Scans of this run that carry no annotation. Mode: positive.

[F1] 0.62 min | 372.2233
strong (>30%): 103.0764 165.1121 166.0501
medium (5-30%): 138.0569 166.1168 372.2286
weak (<5%): 75.9643 89.0604 108.1240 109.8427 133.0861

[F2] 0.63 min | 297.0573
strong (>30%): 185.0420 232.9279
medium (5-30%): 84.9603 99.0813 101.0608 119.0714 135.0055 135.0444 158.9790 204.9351 250.9389 276.0794
weak (<5%): 116.9672 130.9828 139.0034 171.0164 186.0476 234.1143 243.0007 257.0184 264.9478 280.1211

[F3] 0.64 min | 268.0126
strong (>30%): 130.9818 155.0015 173.0121 186.9913 201.0069 219.0177 244.9966 263.0070
medium (5-30%): 116.9661 158.9967 168.9808 175.0280 182.9963 191.0226 196.9923 205.0018 226.9900 237.0281 245.9998 248.9919 250.9661 264.0101

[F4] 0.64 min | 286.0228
strong (>30%): 219.0177 244.9967 263.0070
medium (5-30%): 130.9820 155.0015 173.0121 175.0278 182.9963 186.9914 201.0069 205.0018 226.9860 237.0278 245.9999 264.0107
weak (<5%): 157.0176 158.9962 168.9808 191.0228 196.9922 250.9659 281.0166

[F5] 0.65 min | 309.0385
strong (>30%): 219.0177 244.9967 263.0071
medium (5-30%): 113.0597 130.9819 131.0703 155.0016 173.0122 175.0278 182.9964 186.9915 196.9954 201.0069 205.0023 237.0279 245.9998 250.9663 262.9814 264.0106 268.9767
weak (<5%): 116.9663 226.9901

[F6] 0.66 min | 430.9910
strong (>30%): 90.9477 104.9634 170.9739 172.9897 201.0068 216.9796 219.0178 244.9967 263.0068 266.9952
medium (5-30%): 122.9740 132.9583 150.9708 184.9538 187.0057 188.9847 198.9685 202.9636 237.0281 238.9998 242.9584 310.9847

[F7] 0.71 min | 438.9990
strong (>30%): 130.9821 140.0685 144.9976 264.9823 282.9925
medium (5-30%): 116.9670 139.0042 196.9951 211.0108 220.9964 224.9893 239.0064 250.9709 265.9871 268.9815 283.9987
weak (<5%): 139.0405 145.9994 153.0203 259.9078 266.9825 306.0919

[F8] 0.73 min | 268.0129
strong (>30%): 130.9818 173.0122 186.9913 201.0073 219.0178 244.9967 263.0072
medium (5-30%): 88.9919 116.9662 155.0015 157.0197 158.9966 168.9831 175.0301 182.9967 191.0236 196.9929 205.0022 226.9895 237.0317 250.9659 264.0109

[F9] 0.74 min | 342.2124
strong (>30%): 164.0343
medium (5-30%): 136.0394 163.0412 165.1144 182.0448
weak (<5%): 85.0289 103.0762 152.0360

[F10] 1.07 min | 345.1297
strong (>30%): 102.0915 132.0453 259.1216 302.1284
medium (5-30%): 138.9816 175.1138 185.0813 232.9314 250.0262 284.1178 322.8640

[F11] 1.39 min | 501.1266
strong (>30%): 138.0565 140.0683 143.0290 189.0356
medium (5-30%): 76.0223 86.0064 104.0174 166.0520 177.0354 179.0503 187.0558 261.0569 351.0637 364.1854
weak (<5%): 101.1186 237.2134

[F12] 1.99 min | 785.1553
strong (>30%): 84.9598 185.0421 240.0179 252.0177 254.0335 258.0282 262.0021 270.0283 272.0437 280.0123 282.0281 294.0280 312.0382 429.0602 485.0501
medium (5-30%): 194.0129 224.0231 226.0394 228.0217 277.9971 387.0511 503.0625

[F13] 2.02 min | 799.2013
strong (>30%): 185.0421 231.0476 426.1008
medium (5-30%): 186.0457 191.0553 203.0526 396.0905 427.1041
weak (<5%): 166.0497 169.0474 209.9846 218.0424 232.0511 246.0371 266.9818 397.0939 409.0981 428.1078 495.0842

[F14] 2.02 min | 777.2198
strong (>30%): 166.0500 194.0449 196.0605 212.0554 224.0555
medium (5-30%): 167.0533 181.0369 195.0484 197.0639 225.0591 242.0659
weak (<5%): 95.0492 110.0600 122.0601 123.0440 137.0472 138.0552 153.0544 213.0587 243.0690 447.3476

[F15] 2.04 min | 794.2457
strong (>30%): 196.0605 224.0556 242.0660
medium (5-30%): 166.0500 181.0371 194.0449 197.0639 212.0555 225.0594 243.0693
weak (<5%): 85.0287 137.0473 153.0545 168.0658 447.3450

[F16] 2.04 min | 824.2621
strong (>30%): 196.0605 224.0555 242.0659
medium (5-30%): 181.0369 197.0639 225.0594 243.0695
weak (<5%): 137.0489 153.0568 224.0249 242.0427 447.3557

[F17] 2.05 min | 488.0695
strong (>30%): 284.0438 300.0386 302.0541 324.0392 340.0344 342.0497
medium (5-30%): 84.9606 98.9757 116.9874 162.9916 219.0180 237.0315 266.0375 282.0275 285.0517 301.0471 312.0444 318.0486 322.0214 343.0586 358.0459 382.0513

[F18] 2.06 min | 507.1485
strong (>30%): 507.1472
medium (5-30%): 112.1133 129.1387 205.0494 250.0850 251.0934 279.0517 364.1247
weak (<5%): 84.0822 92.0878 111.9182 114.1038 166.0534 167.0722 208.0625 278.0050 422.4491 435.1979 492.2543

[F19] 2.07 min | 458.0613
strong (>30%): 254.0332 270.0287 272.0441 294.0280 312.0383
medium (5-30%): 84.9600 98.9754 116.9873 128.9872 144.9823 158.9986 162.9933 219.0206 237.0316 252.0226 255.0362 282.0329 288.0388 292.0171 295.0330 310.0236 313.0472

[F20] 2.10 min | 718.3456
strong (>30%): 493.2807 494.2841
medium (5-30%): 98.0964 155.1178 229.2023 251.0700 265.0856
weak (<5%): 100.0764 112.1132 119.0503 120.0580 129.1401 212.1783 214.1942 266.0925 419.2037 450.2368 464.2544 476.2631 495.2888

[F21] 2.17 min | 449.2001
strong (>30%): 287.1460
medium (5-30%): 215.1256 288.1496 449.1986
weak (<5%): 209.0811

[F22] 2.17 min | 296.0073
strong (>30%): 84.9598 232.9281 256.0196
medium (5-30%): 102.9702 120.9809 121.0284 200.0296 204.9334 214.9205 246.0390 250.9386 274.0301 277.9967 296.0074
weak (<5%): 158.9299 176.9404 201.0396 222.9474 241.0052

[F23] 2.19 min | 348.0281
strong (>30%): 181.9903 209.9849 239.9963 255.9943 265.9746 307.0055
medium (5-30%): 85.0294 95.0499 100.0767 128.9646 129.1398 147.0458 151.9809 162.0090 212.0027 212.9859 221.9872 225.9821 237.9833 268.0150 283.9891 285.9886

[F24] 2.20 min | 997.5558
strong (>30%): 493.2809
medium (5-30%): 155.1196 265.0853 494.2825 505.2818
weak (<5%): 98.0970 229.2046 322.1504 358.7521 360.3907 450.2448 464.2627 476.2657 506.2897 515.2651 773.9333

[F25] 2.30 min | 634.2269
strong (>30%): 149.0598 177.0547 209.0809
medium (5-30%): 93.0336 106.0414 121.0647 125.0597 153.0911 181.0858 198.0525 210.0846 216.0634
weak (<5%): 150.0634 178.0580 182.0924 191.0733 209.0530

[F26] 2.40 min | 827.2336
strong (>30%): 185.0421 231.0475 379.0873 409.0981
medium (5-30%): 95.0104 96.0182 97.0261 113.0209 125.0210 127.0367 128.0446 141.0522 157.0473 158.0553 169.0471 186.0496 230.0423 246.0372 260.0529 380.0913 410.1028 440.1162

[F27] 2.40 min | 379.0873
strong (>30%): 95.0104 96.0183 97.0262 113.0210 125.0210 127.0366 141.0523 157.0473 169.0472
medium (5-30%): 83.0105 107.0105 114.0293 128.0445 139.0365 155.0320 158.0549 168.0395 185.0420 186.0497 200.0317 216.0269 379.0883

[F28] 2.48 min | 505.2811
strong (>30%): 265.0856 345.1886 505.2797
medium (5-30%): 84.0816 89.0607 119.0503 153.1023 198.1631 266.0883 273.1670 345.1501 419.1963 448.2319 462.2389 463.2420
weak (<5%): 98.0973 155.1197 184.1459 343.1778 387.2029 450.2447

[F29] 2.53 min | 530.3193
strong (>30%): 131.0703
medium (5-30%): 103.0762 140.0687 149.1381 186.9185 219.7684 312.1029 323.2118 520.6555
weak (<5%): 85.0292 167.1831

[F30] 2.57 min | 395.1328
strong (>30%): 147.0804
medium (5-30%): 85.0292 127.0402 148.0841 185.0442
weak (<5%): 81.0342 105.0192 109.0292 129.0713 231.0502 235.0976 395.1331

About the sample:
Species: Zea mays
MS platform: Q-Exactive
Preparation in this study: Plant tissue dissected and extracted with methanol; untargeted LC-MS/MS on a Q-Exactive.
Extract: methanol
Material: corn plant tissue
Treatment: untreated control
Study: Corn-Bacillus Interaction V
Keywords: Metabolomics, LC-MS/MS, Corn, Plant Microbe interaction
